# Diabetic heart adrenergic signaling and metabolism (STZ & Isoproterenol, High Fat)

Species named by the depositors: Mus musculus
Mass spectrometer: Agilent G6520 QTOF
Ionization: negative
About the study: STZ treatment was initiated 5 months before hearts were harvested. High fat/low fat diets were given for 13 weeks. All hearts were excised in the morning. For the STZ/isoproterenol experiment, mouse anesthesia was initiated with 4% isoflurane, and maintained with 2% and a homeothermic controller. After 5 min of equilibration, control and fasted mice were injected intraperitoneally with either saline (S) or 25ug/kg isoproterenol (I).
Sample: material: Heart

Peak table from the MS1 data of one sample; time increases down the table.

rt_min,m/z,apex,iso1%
1.81,162.840,1.3e3,-
1.81,435.277,1.1e3,-
1.81,763.353,7.1e2,-
1.83,449.287,1.6e3,37
1.83,403.183,7.5e2,-
1.84,1005.011,7.3e2,-
1.86,444.244,1.2e3,-
1.86,257.822,8.7e2,-
1.86,597.274,8.0e2,-
1.86,460.243,7.4e2,-
1.86,446.236,7.3e2,-
1.88,635.346,1.4e3,-
1.88,434.292,1.2e3,-
1.88,132.868,8.8e2,-
1.88,663.340,8.5e2,-
1.88,153.869,8.0e2,-
1.89,557.246,1.1e3,-
1.89,246.940,9.2e2,-
1.89,699.334,9.0e2,62
1.89,731.340,8.2e2,-
1.89,695.334,8.1e2,-
1.89,641.309,8.0e2,-
1.89,458.227,7.2e2,-
1.91,416.270,1.7e3,-
1.91,723.348,1.5e3,54
1.91,559.254,1.0e3,-
1.91,636.216,1.0e3,-
1.91,691.322,9.7e2,-
1.91,697.341,9.2e2,-
1.91,573.253,9.0e2,-
1.91,613.291,7.9e2,-
1.91,711.340,7.3e2,-
1.91,304.171,7.0e2,-
1.93,199.806,1.7e3,-
1.93,505.266,1.3e3,-
1.93,529.262,1.1e3,-
1.93,675.331,9.6e2,-
1.93,681.342,8.5e2,-
1.93,611.294,8.3e2,-
1.93,419.205,8.1e2,-
1.93,448.264,6.9e2,-
1.94,225.147,1.3e3,-
1.94,287.059,1.3e3,-
1.94,729.348,1.0e3,-
1.94,332.272,1.0e3,-
1.94,603.962,9.1e2,-
1.94,278.155,8.6e2,-
1.94,567.278,6.9e2,-
1.96,413.115,1.6e3,-
1.96,365.247,1.6e3,-
1.96,113.060,1.4e3,-
1.96,565.296,8.6e2,-
1.96,467.214,8.5e2,-
1.96,631.293,8.4e2,-
1.96,129.092,8.3e2,-
1.96,423.174,7.7e2,-
1.96,633.286,7.6e2,-
1.96,549.281,7.6e2,-
1.96,401.189,7.1e2,-
1.98,113.062,1.4e3,-
1.98,116.914,1.2e3,-
1.98,373.192,1.0e3,-
1.98,525.243,9.8e2,-
1.98,497.238,9.6e2,-
1.98,462.274,7.4e2,-
1.98,97.066,7.0e2,-
1.99,543.242,1.5e3,-
1.99,527.247,1.0e3,-
1.99,364.285,8.9e2,-
1.99,625.308,8.9e2,-
1.99,470.250,8.1e2,-
1.99,669.325,7.7e2,-
1.99,509.237,7.7e2,-
1.99,429.189,7.6e2,-
1.99,76.971,7.1e2,-
1.99,353.322,6.8e2,-
2.01,635.216,1.8e3,-
2.01,212.085,9.8e2,-
2.01,655.330,9.5e2,-
2.01,571.265,8.6e2,-
2.01,675.316,8.4e2,-
2.01,569.272,8.3e2,-
2.01,563.279,7.8e2,-
2.01,689.331,7.8e2,-
2.01,118.905,7.5e2,-
2.01,317.158,7.3e2,-
2.01,392.282,7.1e2,-
2.03,601.263,1.6e3,36
2.03,368.317,1.4e3,-
2.03,437.294,1.1e3,-
2.03,493.240,1.1e3,-
2.03,469.205,1.0e3,-
2.03,561.269,9.1e2,-
2.03,663.341,7.7e2,-
2.04,473.248,1.3e3,-
2.04,1159.984,1.0e3,-
2.04,256.095,8.7e2,-
2.04,577.266,8.6e2,-
2.04,429.204,8.6e2,-
2.04,521.240,8.0e2,-
2.04,224.157,7.9e2,-
2.04,495.236,7.7e2,-
2.04,633.301,7.2e2,-
2.04,458.232,6.8e2,-
2.06,539.259,1.2e3,-
2.06,693.973,1.1e3,-
2.06,289.062,1.1e3,-
2.06,421.210,1.0e3,-
2.06,615.292,8.6e2,-
2.06,595.290,8.0e2,-
2.06,523.265,7.1e2,-
2.08,565.284,1.0e3,-
2.08,613.278,9.3e2,-
2.08,121.040,9.2e2,-
2.08,998.017,8.7e2,-
2.08,615.277,7.8e2,-
2.08,434.287,7.6e2,-
2.08,227.197,7.4e2,-
2.08,333.158,7.0e2,-
2.08,160.842,6.9e2,-
2.09,398.324,1.3e3,-
2.09,403.190,8.2e2,-
2.09,723.593,8.0e2,-
2.09,591.581,7.8e2,-
2.09,499.230,7.6e2,-
2.11,793.312,1.6e3,70
2.11,186.974,9.9e2,-
2.11,445.209,8.8e2,-
2.13,225.098,1.2e3,-
2.13,160.046,7.5e2,-
2.13,94.039,7.1e2,-
2.14,155.073,1.3e3,-
2.14,410.346,1.2e3,-
2.14,479.301,8.3e2,-
2.16,623.577,1.7e3,-
2.16,240.062,1.7e3,-
2.16,299.039,1.3e3,-
2.16,701.591,1.3e3,-
2.16,481.192,1.0e3,-
2.16,241.070,9.7e2,-
2.16,152.883,7.8e2,-
2.16,545.425,7.6e2,-
2.17,94.926,9.4e2,-
2.17,445.332,7.2e2,-
2.19,365.247,1.7e3,-
2.19,268.801,1.4e3,-
2.19,497.246,1.4e3,47
2.19,571.465,1.4e3,42
2.19,603.274,1.3e3,-
2.19,420.290,1.0e3,-
2.19,436.284,1.0e3,-
2.19,435.173,8.0e2,-
2.19,513.272,7.4e2,-
2.19,102.976,6.9e2,-
2.21,691.979,1.5e3,-
2.21,515.281,1.4e3,-
2.21,409.270,1.2e3,-
2.21,709.351,1.2e3,-
2.21,376.292,1.1e3,-
2.21,501.221,1.1e3,-
2.21,429.179,1.0e3,-
2.21,376.137,8.0e2,-
2.21,439.175,7.9e2,-
2.21,569.360,7.4e2,-
2.22,101.025,1.7e3,-
2.22,332.918,1.3e3,-
2.22,984.996,1.3e3,-
2.22,270.797,1.0e3,-
2.22,1165.256,9.1e2,92
2.22,76.968,7.7e2,-
2.22,829.282,7.3e2,-
2.22,711.351,7.1e2,-
2.22,1164.266,6.9e2,-
2.24,248.043,1.5e3,-
2.24,653.460,1.4e3,-
2.24,89.026,1.4e3,-
2.24,232.924,1.2e3,-
2.24,447.327,1.1e3,-
2.24,427.174,9.7e2,-
2.24,575.255,9.4e2,-
2.26,136.934,1.3e3,-
2.26,407.169,1.2e3,-
2.26,261.058,1.1e3,-
2.26,682.527,1.1e3,-
2.26,263.008,1.0e3,-
2.26,291.184,1.0e3,-
2.26,1091.238,9.2e2,-
2.26,314.909,9.0e2,-
2.26,1017.223,8.9e2,-
2.26,329.923,8.3e2,-
2.26,1015.223,8.0e2,85
2.26,176.047,7.9e2,-
2.26,619.286,7.5e2,-
2.26,745.925,6.9e2,-
2.27,991.953,1.5e3,-
2.27,502.103,1.2e3,-
2.27,198.954,1.2e3,-
2.27,503.103,1.1e3,-
2.27,505.217,1.1e3,-
2.27,938.990,1.0e3,-
